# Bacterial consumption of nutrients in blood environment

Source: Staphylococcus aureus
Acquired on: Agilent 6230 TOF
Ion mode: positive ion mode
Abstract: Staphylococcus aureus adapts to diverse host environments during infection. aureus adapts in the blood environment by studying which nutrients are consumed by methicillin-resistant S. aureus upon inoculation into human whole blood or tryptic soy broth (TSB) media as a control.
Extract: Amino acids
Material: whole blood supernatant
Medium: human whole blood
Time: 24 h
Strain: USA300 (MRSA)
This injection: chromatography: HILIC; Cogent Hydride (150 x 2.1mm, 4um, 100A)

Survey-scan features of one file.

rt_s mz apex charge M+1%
1140 241.092 3.2e4 - -
1140 276.095 8.4e3 - -
1141 127.032 3.4e4 - -
1141 322.243 8.1e3 - -
1141 77.508 6.7e3 - -
1142 293.172 1.4e4 - -
1142 399.246 8.2e3 - -
1142 240.125 8.0e3 - -
1142 327.146 7.6e3 - -
1142 175.030 6.5e3 - -
1143 212.106 8.7e3 - -
1143 254.113 8.2e3 - -
1143 224.106 7.3e3 - -
1144 127.068 2.9e4 - -
1144 278.206 1.8e4 - -
1144 319.140 8.6e3 - -
1144 520.343 7.8e3 - -
1145 305.115 1.2e4 - -
1145 337.056 1.1e4 - -
1146 199.012 2.4e4 - -
1146 172.091 9.4e3 - -
1146 329.157 7.4e3 - -
1147 307.122 1.2e4 - -
1147 188.128 9.0e3 - -
1149 178.122 9.3e3 - -
1149 266.111 7.1e3 - -
1149 294.018 6.2e3 - -
1150 104.105 1.4e4 - -
1150 104.061 7.0e3 - -
1151 108.106 8.4e3 - -
1151 296.159 7.4e3 - -
1151 369.065 6.7e3 - -
1152 205.059 1.4e4 - -
1152 297.151 1.0e4 - -
1153 280.162 8.9e3 - -
1153 209.184 7.7e3 - -
1153 276.215 6.8e3 - -
1154 182.105 2.3e4 - -
1154 279.111 1.1e4 - -
1154 254.114 9.5e3 - -
1154 189.061 7.3e3 - -
1155 328.970 7.9e3 - -
1157 280.158 9.8e3 - -
1157 302.970 7.5e3 - -
1158 127.031 3.2e4 - -
1158 312.151 7.2e3 - -
1158 175.033 6.7e3 - -
1159 322.184 1.7e4 - -
1159 233.077 1.4e4 - -
1159 246.124 1.2e4 - -
1159 218.149 6.9e3 - -
1159 304.264 6.5e3 - -
1160 216.087 7.2e3 - -
1160 399.242 7.2e3 - -
1160 301.114 6.6e3 - -
1161 223.103 1.8e4 - -
1161 325.157 6.9e3 - -
1162 273.084 9.9e3 - -
1162 232.152 8.5e3 - -
1163 272.966 7.4e3 - -
1164 172.088 9.7e3 - -
1164 142.069 9.2e3 - -
1164 172.129 7.0e3 - -
1165 199.085 9.3e3 - -
1165 278.143 8.7e3 - -
1166 176.139 6.7e3 - -
1167 293.124 1.8e4 - -
1167 262.095 1.3e4 - -
1167 209.184 7.4e3 - -
1167 218.147 6.4e3 - -
1168 127.047 3.1e4 - -
1168 213.109 1.7e4 - -
1168 171.090 1.7e4 - -
1168 281.132 1.1e4 - -
1168 291.099 1.1e4 - -
1168 248.084 1.1e4 - -
1168 204.025 6.8e3 - -
1169 204.123 7.8e3 - -
1170 272.103 1.0e4 - -
1170 297.148 9.5e3 - -
1170 296.156 8.3e3 - -
1170 254.117 7.9e3 - -
1170 399.247 7.6e3 - -
1170 189.061 7.3e3 - -
1171 272.099 9.7e3 - -
1172 280.165 8.7e3 - -
1172 276.097 8.1e3 - -
1173 170.077 1.2e4 - -
1173 279.112 1.2e4 - -
1173 315.030 9.2e3 - -
1173 327.145 9.1e3 - -
1173 266.114 6.7e3 - -
1173 147.005 6.2e3 - -
1175 270.112 1.5e4 - -
1175 248.088 1.2e4 - -
1175 192.082 9.9e3 - -
1175 212.103 8.0e3 - -
1175 264.101 6.3e3 - -
1176 241.095 3.3e4 - -
1176 235.110 1.2e4 - -
1176 352.955 7.6e3 - -
1177 297.153 1.0e4 - -
1177 315.024 8.5e3 - -
1177 325.162 7.0e3 - -
1178 279.116 1.3e4 - -
1178 112.551 1.1e4 - -
1178 291.102 1.0e4 - -
1180 215.117 2.3e4 - -
1180 191.069 1.7e4 - -
1180 76.037 1.6e4 - -
1180 205.057 1.5e4 - -
1180 115.080 1.3e4 - -
1180 335.036 9.8e3 - -
1180 240.124 9.7e3 - -
1180 302.975 7.5e3 - -
1181 293.130 1.7e4 - -
1181 268.125 9.1e3 - -
1182 277.109 9.1e3 - -
1182 154.073 7.4e3 - -
1182 362.977 6.6e3 - -
1183 285.112 1.3e4 - -
1183 200.050 1.1e4 - -
1183 146.575 6.6e3 - -
1183 68.020 6.3e3 - -
1184 188.060 1.7e4 - -
1184 276.093 8.7e3 - -
1184 216.086 8.1e3 - -
1184 329.154 6.7e3 - -
1184 277.176 6.5e3 - -
1184 279.216 6.2e3 - -
1185 159.078 6.5e3 - -
1186 233.079 1.4e4 - -
1186 307.125 1.3e4 - -
1186 236.118 9.8e3 - -
1186 321.028 7.8e3 - -
1186 256.117 6.5e3 - -
1187 246.124 1.4e4 - -
1187 305.116 1.2e4 - -
1187 235.106 1.2e4 - -
1187 254.116 7.6e3 - -
1187 104.064 6.6e3 - -
1188 297.155 1.1e4 - -
1188 319.136 8.5e3 - -
1188 266.110 6.8e3 - -
1189 112.550 1.1e4 - -
1189 219.138 7.8e3 - -
1189 189.063 7.2e3 - -
1189 329.160 7.0e3 - -
1190 205.059 1.4e4 - -
1190 327.144 9.6e3 - -
1190 199.088 8.9e3 - -
1190 113.050 7.9e3 - -
1191 322.184 1.7e4 - -
1191 213.105 1.7e4 - -
1191 309.139 1.3e4 - -
1191 176.140 6.5e3 - -
1193 294.014 7.1e3 - -
1194 278.205 1.8e4 - -
1195 296.157 8.9e3 - -
1195 399.247 8.5e3 - -
1195 150.571 7.0e3 - -
1196 203.063 1.7e4 - -
1196 248.088 1.1e4 - -
1196 273.084 9.3e3 - -
1197 115.080 1.3e4 - -
1198 84.995 1.1e4 - -
1198 115.552 6.9e3 - -
1199 127.047 3.0e4 - -
1199 293.127 2.0e4 - -
1199 172.030 1.2e4 - -
1199 199.086 1.0e4 - -
1199 212.106 8.3e3 - -
1199 189.066 6.2e3 - -
1200 142.070 1.1e4 - -
1200 272.102 9.8e3 - -
1200 218.149 6.6e3 - -
1201 200.054 1.1e4 - -
1201 204.029 6.3e3 - -
1202 167.074 1.8e4 - -
1202 303.094 1.6e4 - -
1202 315.032 8.6e3 - -
1202 175.032 7.3e3 - -
1202 362.981 6.6e3 - -
1203 203.060 1.6e4 - -
1203 232.102 1.5e4 - -
1203 234.116 1.1e4 - -
1203 313.999 9.0e3 - -
1203 77.508 6.7e3 - -
1203 256.116 6.5e3 - -
1204 249.105 1.9e4 - -
1204 277.110 9.8e3 - -
1205 297.154 1.0e4 - -
1205 302.974 7.1e3 - -
1206 179.541 7.9e3 - -
1206 323.164 7.9e3 - -
1207 241.098 3.3e4 - -
1207 127.032 3.2e4 - -
1207 322.183 1.7e4 - -
1207 315.026 8.3e3 - -
1207 322.241 7.5e3 - -
